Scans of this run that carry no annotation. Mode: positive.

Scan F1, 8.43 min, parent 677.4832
677.481|100
184.070|2
177.111|1
577.514|1

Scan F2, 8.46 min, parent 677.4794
677.482|100
184.074|14

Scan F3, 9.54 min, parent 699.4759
184.074|100
699.479|83
603.542|7
117.090|6
506.361|5

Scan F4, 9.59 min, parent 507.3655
507.365|100
313.272|13

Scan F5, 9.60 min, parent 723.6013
723.602|100
361.273|17
184.077|4
364.259|4
362.277|4
279.267|3
119.087|2
145.099|2
203.180|2
583.503|2

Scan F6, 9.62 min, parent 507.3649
507.364|100
195.091|5
184.071|4
381.327|3

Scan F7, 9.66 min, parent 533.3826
533.381|100
195.097|10
339.289|7
531.377|6
251.124|6

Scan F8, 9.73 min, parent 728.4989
728.496|100
184.071|20
361.274|10
591.576|9
447.286|6
592.572|6

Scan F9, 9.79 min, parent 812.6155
184.073|100
810.597|16
146.982|13
812.615|10
751.524|8
627.536|7
185.077|7
605.547|4
752.527|4
628.535|3
809.587|3
626.519|2
606.555|2

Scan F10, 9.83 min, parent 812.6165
184.073|100
810.598|12
812.614|10
146.981|10
185.076|7
751.525|6
627.532|5
752.530|4
605.547|4
809.580|3
628.533|3

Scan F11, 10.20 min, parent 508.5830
508.581|100
506.569|3

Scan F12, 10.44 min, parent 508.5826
508.581|100
506.540|4

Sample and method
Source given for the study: food metagenome
MS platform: maXis
Method: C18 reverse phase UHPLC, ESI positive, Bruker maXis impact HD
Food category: food_source_NOS
Setting: solid material, frozen
Extract: ethanol-water (19:1)
Material: Seaweed_raw
Dataset: GFOP - Food - Beverage - Data set 1
MassIVE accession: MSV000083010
